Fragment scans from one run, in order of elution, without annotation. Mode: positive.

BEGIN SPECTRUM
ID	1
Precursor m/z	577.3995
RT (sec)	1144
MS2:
• 124.0924 ; intensité 759
• 149.1354 ; intensité 679
• 158.9684 ; intensité 812
• 167.1128 ; intensité 732
• 179.0706 ; intensité 732
• 180.9882 ; intensité 772
• 184.9840 ; intensité 772
• 189.1846 ; intensité 692
• 222.9236 ; intensité 692
• 260.8979 ; intensité 692
• 268.8170 ; intensité 679
• 285.8804 ; intensité 812
• 304.0058 ; intensité 799
• 307.1993 ; intensité 839
• 309.3073 ; intensité 719
• 314.7675 ; intensité 839
• 351.2720 ; intensité 919
• 379.1463 ; intensité 746
• 412.2434 ; intensité 746
• 425.2270 ; intensité 732
• 432.0463 ; intensité 759
• 453.4432 ; intensité 879
• 498.3607 ; intensité 1105
• 522.4119 ; intensité 906
• 524.3583 ; intensité 959
• 535.1511 ; intensité 706
• 575.4077 ; intensité 1039
• 577.3990 ; intensité 10000
END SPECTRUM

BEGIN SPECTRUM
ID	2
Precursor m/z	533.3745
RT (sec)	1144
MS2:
• 109.1009 ; intensité 686
• 114.9685 ; intensité 619
• 121.0685 ; intensité 607
• 156.0124 ; intensité 619
• 173.0832 ; intensité 698
• 195.0087 ; intensité 720
• 196.1317 ; intensité 675
• 220.0009 ; intensité 698
• 220.8656 ; intensité 742
• 245.0598 ; intensité 574
• 250.9323 ; intensité 585
• 255.0647 ; intensité 574
• 273.1856 ; intensité 742
• 281.3011 ; intensité 630
• 282.2888 ; intensité 652
• 302.0266 ; intensité 641
• 322.2207 ; intensité 596
• 353.1298 ; intensité 596
• 363.2307 ; intensité 686
• 441.2259 ; intensité 574
• 478.3815 ; intensité 900
• 488.4305 ; intensité 585
• 499.4218 ; intensité 574
• 518.1453 ; intensité 619
• 531.3547 ; intensité 1237
• 531.4045 ; intensité 1147
• 531.4784 ; intensité 675
• 533.3708 ; intensité 10000
END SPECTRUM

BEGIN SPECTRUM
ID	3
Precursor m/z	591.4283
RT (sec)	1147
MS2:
• 91.0548 ; intensité 570
• 137.0447 ; intensité 602
• 158.9705 ; intensité 845
• 184.8885 ; intensité 1098
• 191.0382 ; intensité 623
• 220.8491 ; intensité 623
• 238.9171 ; intensité 539
• 249.9209 ; intensité 623
• 252.8906 ; intensité 612
• 255.0727 ; intensité 581
• 264.2721 ; intensité 591
• 298.1548 ; intensité 539
• 317.9200 ; intensité 581
• 329.0926 ; intensité 634
• 371.2409 ; intensité 623
• 399.3097 ; intensité 581
• 400.7171 ; intensité 644
• 405.8026 ; intensité 676
• 425.1917 ; intensité 1088
• 426.1966 ; intensité 760
• 459.3461 ; intensité 581
• 531.3282 ; intensité 581
• 546.4079 ; intensité 591
• 547.3562 ; intensité 560
• 564.8548 ; intensité 612
• 573.7764 ; intensité 539
• 589.4154 ; intensité 803
• 591.4287 ; intensité 10000
END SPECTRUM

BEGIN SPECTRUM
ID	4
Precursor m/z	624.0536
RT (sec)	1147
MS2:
• 333.9616 ; intensité 249
• 393.9839 ; intensité 578
• 413.9893 ; intensité 210
• 415.9855 ; intensité 224
• 456.0045 ; intensité 276
• 458.0049 ; intensité 242
• 476.0086 ; intensité 339
• 478.0056 ; intensité 417
• 540.0242 ; intensité 1417
• 541.0295 ; intensité 206
• 558.0347 ; intensité 582
• 621.4418 ; intensité 292
• 622.0510 ; intensité 10000
• 624.0583 ; intensité 386
END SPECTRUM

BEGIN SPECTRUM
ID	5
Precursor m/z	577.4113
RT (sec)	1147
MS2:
• 48.0505 ; intensité 626
• 142.0628 ; intensité 1051
• 149.1418 ; intensité 613
• 158.9678 ; intensité 1214
• 163.1287 ; intensité 726
• 166.0948 ; intensité 714
• 199.0245 ; intensité 801
• 260.8899 ; intensité 688
• 264.8767 ; intensité 638
• 294.0228 ; intensité 989
• 306.9891 ; intensité 676
• 310.1772 ; intensité 701
• 315.0344 ; intensité 701
• 328.2745 ; intensité 1026
• 343.2293 ; intensité 676
• 372.1913 ; intensité 851
• 396.0551 ; intensité 663
• 396.1699 ; intensité 764
• 399.2461 ; intensité 801
• 409.2046 ; intensité 1415
• 425.1963 ; intensité 1089
• 489.4330 ; intensité 726
• 522.4171 ; intensité 1051
• 538.4680 ; intensité 626
• 574.8864 ; intensité 764
• 575.3345 ; intensité 651
• 575.4537 ; intensité 939
• 577.4097 ; intensité 10000
END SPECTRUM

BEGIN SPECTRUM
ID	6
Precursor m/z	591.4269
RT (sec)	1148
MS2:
• 93.0707 ; intensité 710
• 151.1109 ; intensité 566
• 158.9688 ; intensité 655
• 172.0392 ; intensité 688
• 184.9873 ; intensité 577
• 190.9446 ; intensité 655
• 196.0128 ; intensité 599
• 206.1427 ; intensité 633
• 243.0333 ; intensité 755
• 254.8662 ; intensité 610
• 284.2042 ; intensité 566
• 294.8242 ; intensité 610
• 311.3193 ; intensité 633
• 324.8079 ; intensité 688
• 414.2066 ; intensité 810
• 425.2002 ; intensité 732
• 426.2518 ; intensité 566
• 427.1963 ; intensité 666
• 441.2714 ; intensité 732
• 451.2656 ; intensité 599
• 453.2228 ; intensité 599
• 456.1433 ; intensité 732
• 464.1084 ; intensité 588
• 492.6924 ; intensité 655
• 507.8264 ; intensité 699
• 533.8647 ; intensité 644
• 576.8752 ; intensité 566
• 591.4258 ; intensité 10000
END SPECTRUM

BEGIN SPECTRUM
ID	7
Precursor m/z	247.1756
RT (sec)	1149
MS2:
• 95.0526 ; intensité 992
• 98.9682 ; intensité 870
• 108.0878 ; intensité 916
• 109.0447 ; intensité 794
• 114.9674 ; intensité 1633
• 115.9672 ; intensité 809
• 115.9895 ; intensité 1053
• 121.8791 ; intensité 916
• 124.0918 ; intensité 10000
• 125.0953 ; intensité 1099
• 126.9699 ; intensité 901
• 127.9686 ; intensité 992
• 135.9739 ; intensité 825
• 138.9899 ; intensité 764
• 146.9853 ; intensité 1069
• 148.0928 ; intensité 2351
• 148.1154 ; intensité 809
• 149.0871 ; intensité 1023
• 151.9869 ; intensité 779
• 163.9700 ; intensité 870
• 165.1189 ; intensité 1877
• 166.1228 ; intensité 886
• 176.9943 ; intensité 977
• 188.0032 ; intensité 992
• 190.1050 ; intensité 840
• 221.1030 ; intensité 962
• 226.9883 ; intensité 870
• 230.1518 ; intensité 855
END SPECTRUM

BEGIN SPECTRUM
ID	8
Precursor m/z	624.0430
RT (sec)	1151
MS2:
• 269.9403 ; intensité 206
• 289.9476 ; intensité 205
• 331.9579 ; intensité 227
• 393.9785 ; intensité 427
• 413.9824 ; intensité 309
• 415.9782 ; intensité 282
• 455.9930 ; intensité 630
• 475.9998 ; intensité 410
• 477.9958 ; intensité 587
• 540.0159 ; intensité 1505
• 558.0267 ; intensité 466
• 621.4250 ; intensité 305
• 622.0395 ; intensité 10000
• 624.0458 ; intensité 385
END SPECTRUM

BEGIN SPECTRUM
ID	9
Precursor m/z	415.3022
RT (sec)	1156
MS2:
• 117.0540 ; intensité 703
• 132.9703 ; intensité 654
• 133.9808 ; intensité 606
• 142.0269 ; intensité 693
• 155.9874 ; intensité 606
• 179.9864 ; intensité 635
• 194.9738 ; intensité 693
• 201.8767 ; intensité 577
• 210.8742 ; intensité 741
• 217.0265 ; intensité 568
• 237.2431 ; intensité 577
• 249.0736 ; intensité 1068
• 255.7974 ; intensité 587
• 256.8952 ; intensité 635
• 265.2200 ; intensité 654
• 265.7900 ; intensité 606
• 266.8730 ; intensité 674
• 276.8234 ; intensité 568
• 292.3548 ; intensité 741
• 293.8181 ; intensité 597
• 314.8961 ; intensité 587
• 317.9808 ; intensité 558
• 320.8500 ; intensité 722
• 350.8452 ; intensité 616
• 357.2071 ; intensité 616
• 383.0708 ; intensité 587
• 403.0898 ; intensité 587
• 415.3009 ; intensité 10000
END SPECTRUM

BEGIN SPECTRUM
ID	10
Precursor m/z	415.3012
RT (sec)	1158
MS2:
• 110.9777 ; intensité 839
• 150.9321 ; intensité 881
• 188.8670 ; intensité 937
• 189.0126 ; intensité 741
• 201.0726 ; intensité 895
• 209.8680 ; intensité 741
• 212.0130 ; intensité 979
• 215.9005 ; intensité 937
• 221.8674 ; intensité 853
• 235.8667 ; intensité 755
• 243.9149 ; intensité 895
• 258.2416 ; intensité 797
• 262.0955 ; intensité 923
• 280.8630 ; intensité 755
• 289.0874 ; intensité 783
• 308.7673 ; intensité 825
• 311.1505 ; intensité 769
• 321.1634 ; intensité 811
• 351.8622 ; intensité 881
• 363.6716 ; intensité 797
• 373.1641 ; intensité 1035
• 373.2332 ; intensité 853
• 373.4599 ; intensité 909
• 379.0236 ; intensité 825
• 383.8064 ; intensité 797
• 408.1018 ; intensité 783
• 413.1368 ; intensité 937
• 415.3012 ; intensité 10000
END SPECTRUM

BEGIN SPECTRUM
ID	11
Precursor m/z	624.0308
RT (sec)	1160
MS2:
• 331.9526 ; intensité 201
• 393.9679 ; intensité 291
• 413.9752 ; intensité 217
• 415.9705 ; intensité 284
• 455.9865 ; intensité 282
• 475.9950 ; intensité 278
• 477.9887 ; intensité 431
• 540.0049 ; intensité 1403
• 558.0154 ; intensité 480
• 622.0286 ; intensité 10000
• 624.0308 ; intensité 311
END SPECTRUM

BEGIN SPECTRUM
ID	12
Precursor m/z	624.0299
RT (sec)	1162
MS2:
• 331.9533 ; intensité 220
• 393.9694 ; intensité 328
• 413.9749 ; intensité 238
• 415.9713 ; intensité 255
• 455.9888 ; intensité 312
• 475.9918 ; intensité 345
• 477.9892 ; intensité 580
• 540.0055 ; intensité 1211
• 541.0047 ; intensité 229
• 558.0148 ; intensité 519
• 622.0285 ; intensité 10000
• 624.0325 ; intensité 242
END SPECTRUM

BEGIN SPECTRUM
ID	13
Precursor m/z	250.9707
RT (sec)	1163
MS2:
• 101.9630 ; intensité 1024
• 113.9605 ; intensité 1742
• 114.9643 ; intensité 1490
• 115.9615 ; intensité 10000
• 117.9579 ; intensité 969
• 121.0772 ; intensité 1024
• 126.9707 ; intensité 1024
• 127.8717 ; intensité 1041
• 128.9620 ; intensité 969
• 133.9705 ; intensité 2800
• 135.1150 ; intensité 1131
• 138.9848 ; intensité 1113
• 153.9556 ; intensité 1059
• 167.9165 ; intensité 1257
• 188.9597 ; intensité 1005
• 189.8719 ; intensité 969
• 190.8728 ; intensité 1077
• 192.0104 ; intensité 1113
• 194.9745 ; intensité 1077
• 200.8807 ; intensité 1077
• 203.9321 ; intensité 969
• 204.8500 ; intensité 1005
• 208.1263 ; intensité 1131
• 229.8581 ; intensité 988
• 231.0135 ; intensité 1041
• 236.1357 ; intensité 1095
• 246.8603 ; intensité 1113
• 249.0890 ; intensité 1005
END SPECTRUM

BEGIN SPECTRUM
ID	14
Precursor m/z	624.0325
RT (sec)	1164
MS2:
• 329.9566 ; intensité 203
• 331.9525 ; intensité 211
• 393.9702 ; intensité 366
• 413.9764 ; intensité 325
• 415.9718 ; intensité 241
• 455.9871 ; intensité 320
• 475.9919 ; intensité 327
• 477.9881 ; intensité 568
• 540.0059 ; intensité 1257
• 541.0078 ; intensité 213
• 558.0157 ; intensité 598
• 622.0290 ; intensité 10000
• 624.0314 ; intensité 238
END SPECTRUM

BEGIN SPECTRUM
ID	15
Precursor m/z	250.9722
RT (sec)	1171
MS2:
• 81.8722 ; intensité 1263
• 96.9403 ; intensité 944
• 110.9421 ; intensité 959
• 113.9669 ; intensité 1339
• 114.9622 ; intensité 883
• 115.9591 ; intensité 10000
• 117.9589 ; intensité 1826
• 118.9628 ; intensité 1066
• 121.0357 ; intensité 1081
• 125.9683 ; intensité 822
• 128.8718 ; intensité 853
• 133.9703 ; intensité 2634
• 138.9615 ; intensité 913
• 149.9373 ; intensité 1339
• 154.0000 ; intensité 898
• 156.9869 ; intensité 1035
• 159.8792 ; intensité 853
• 162.8790 ; intensité 1720
• 165.1090 ; intensité 853
• 167.9177 ; intensité 1141
• 173.8813 ; intensité 867
• 177.9130 ; intensité 1233
• 182.9182 ; intensité 944
• 190.8723 ; intensité 1583
• 190.9335 ; intensité 822
• 195.0080 ; intensité 807
• 208.9388 ; intensité 822
• 225.8943 ; intensité 867
END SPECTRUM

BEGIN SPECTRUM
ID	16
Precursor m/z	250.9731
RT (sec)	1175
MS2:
• 109.9707 ; intensité 875
• 113.9669 ; intensité 729
• 115.9600 ; intensité 10000
• 117.9620 ; intensité 2362
• 125.0731 ; intensité 860
• 125.9617 ; intensité 729
• 133.9688 ; intensité 2988
• 135.9784 ; intensité 947
• 139.8605 ; intensité 743
• 142.9689 ; intensité 787
• 145.9337 ; intensité 1122
• 146.9343 ; intensité 1152
• 149.9446 ; intensité 743
• 150.0664 ; intensité 889
• 150.9516 ; intensité 743
• 158.9907 ; intensité 919
• 163.9413 ; intensité 714
• 166.0452 ; intensité 758
• 168.9187 ; intensité 845
• 169.9148 ; intensité 889
• 170.9190 ; intensité 1122
• 179.9090 ; intensité 1472
• 185.9309 ; intensité 685
• 190.8774 ; intensité 802
• 203.9380 ; intensité 743
• 206.1211 ; intensité 875
• 209.9371 ; intensité 875
• 210.9867 ; intensité 773
END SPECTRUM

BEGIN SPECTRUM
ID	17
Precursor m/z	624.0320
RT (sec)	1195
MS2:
• 393.9698 ; intensité 341
• 413.9774 ; intensité 281
• 415.9717 ; intensité 256
• 455.9864 ; intensité 217
• 475.9926 ; intensité 315
• 477.9884 ; intensité 514
• 540.0048 ; intensité 1190
• 558.0130 ; intensité 447
• 622.0287 ; intensité 10000
• 624.0318 ; intensité 306
END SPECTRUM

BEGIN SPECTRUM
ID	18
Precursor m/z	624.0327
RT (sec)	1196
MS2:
• 331.9527 ; intensité 203
• 393.9696 ; intensité 339
• 415.9709 ; intensité 246
• 455.9886 ; intensité 267
• 475.9927 ; intensité 342
• 477.9891 ; intensité 508
• 540.0048 ; intensité 1216
• 558.0161 ; intensité 471
• 622.0289 ; intensité 10000
• 624.0304 ; intensité 225
END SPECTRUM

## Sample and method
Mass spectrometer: maXis
Run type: blank
Method: organic extract, maXis
Project: Human dataset
